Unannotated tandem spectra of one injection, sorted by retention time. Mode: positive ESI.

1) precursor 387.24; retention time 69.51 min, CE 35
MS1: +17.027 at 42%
257.2585 : 76 / 279.2415 : 66 / 297.0481 : 328 / 299.1517 : 112
308.8487 : 80 / 327.0398 : 57 / 341.1963 : 95 / 343.7368 : 66
351.3656 : 118 / 353.2575 : 101 / 356.1481 : 92 / 368.6525 : 100
369.2874 : 1000 / 377.6743 : 67

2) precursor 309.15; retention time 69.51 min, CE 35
219.1958 : 22 / 249.1334 : 35 / 251.1831 : 37 / 268.0174 : 43
272.3315 : 53 / 273.0764 : 109 / 291.2143 : 1000 / 295.3257 : 28

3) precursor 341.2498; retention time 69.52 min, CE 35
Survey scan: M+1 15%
134.9997 : 25 / 175.0469 : 47 / 187.0650 : 23 / 209.2153 : 23
211.2490 : 26 / 267.1589 : 39 / 305.2438 : 48 / 313.2700 : 30
323.2445 : 1000

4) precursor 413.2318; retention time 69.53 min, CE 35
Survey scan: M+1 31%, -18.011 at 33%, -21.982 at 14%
213.1901 : 104 / 227.2295 : 100 / 255.1216 : 120 / 283.1679 : 225
285.2572 : 115 / 297.2842 : 200 / 311.2243 : 352 / 325.2132 : 184
327.2523 : 123 / 339.2520 : 176 / 353.2890 : 194 / 367.4421 : 99
377.3469 : 161 / 395.3855 : 1000

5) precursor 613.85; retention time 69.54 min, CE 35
235.8746 : 312 / 332.0045 : 124 / 342.9033 : 613 / 359.9807 : 496
372.9390 : 333 / 378.1526 : 223 / 414.2708 : 322 / 464.3291 : 591
508.4160 : 588 / 541.7346 : 1000 / 577.1075 : 391 / 596.1671 : 499
597.1790 : 683

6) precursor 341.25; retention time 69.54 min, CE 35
135.0409 : 66 / 142.9740 : 54 / 183.0678 : 43 / 191.0968 : 41
221.2253 : 48 / 223.0515 : 21 / 229.1408 : 22 / 249.0261 : 61
264.2355 : 71 / 281.2677 : 24 / 323.3585 : 1000

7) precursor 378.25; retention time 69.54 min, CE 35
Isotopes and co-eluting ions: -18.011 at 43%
123.0032 : 152 / 125.0950 : 233 / 144.8456 : 152 / 147.1243 : 219
161.2008 : 242 / 190.8148 : 130 / 283.1696 : 215 / 289.0899 : 494
320.2877 : 140 / 329.3081 : 131 / 343.0577 : 500 / 354.8093 : 255
360.3535 : 1000 / 361.2498 : 285

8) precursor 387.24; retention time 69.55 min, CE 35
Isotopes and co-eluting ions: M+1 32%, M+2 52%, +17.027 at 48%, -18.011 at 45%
183.1564 : 79 / 251.2851 : 50 / 297.1823 : 92 / 299.3053 : 165
309.0968 : 54 / 313.0367 : 47 / 320.9049 : 65 / 325.2057 : 79
327.2359 : 60 / 343.2965 : 73 / 351.2106 : 293 / 353.1741 : 79
369.1094 : 1000 / 370.2958 : 54

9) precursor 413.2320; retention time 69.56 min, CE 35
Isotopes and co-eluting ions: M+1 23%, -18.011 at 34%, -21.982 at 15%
125.0563 : 78 / 255.2381 : 136 / 271.1660 : 89 / 291.3232 : 100
297.2007 : 112 / 301.3453 : 95 / 311.2756 : 280 / 313.1983 : 113
325.3755 : 229 / 353.3665 : 102 / 355.2895 : 118 / 367.2910 : 94
377.3680 : 111 / 395.3293 : 1000

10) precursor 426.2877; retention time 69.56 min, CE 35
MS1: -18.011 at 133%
147.0627 : 77 / 281.2452 : 125 / 289.2662 : 105 / 309.3275 : 158
336.2260 : 178 / 365.3725 : 117 / 385.1333 : 105 / 387.9571 : 76
390.4357 : 325 / 391.1659 : 81 / 398.4309 : 129 / 407.4012 : 407
408.2894 : 1000 / 409.2323 : 166

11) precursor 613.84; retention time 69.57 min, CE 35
251.3155 : 210 / 269.3106 : 321 / 351.2941 : 189 / 355.2860 : 192
412.3210 : 245 / 431.7376 : 638 / 520.4996 : 418 / 595.2106 : 1000
596.4612 : 645

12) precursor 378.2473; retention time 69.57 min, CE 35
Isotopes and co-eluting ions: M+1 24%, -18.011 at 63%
110.9938 : 82 / 112.8459 : 59 / 150.9126 : 87 / 153.1461 : 62
209.2163 : 87 / 216.8509 : 79 / 237.2060 : 104 / 247.2813 : 69
302.3596 : 65 / 314.8783 : 73 / 342.0566 : 100 / 342.9912 : 208
359.4312 : 93 / 360.8311 : 1000

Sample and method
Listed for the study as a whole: food metagenome, blank sample
MS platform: LTQ-FT (Thermo Fisher Scientific)
Run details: organism: food metagenome; food: Honey
Study: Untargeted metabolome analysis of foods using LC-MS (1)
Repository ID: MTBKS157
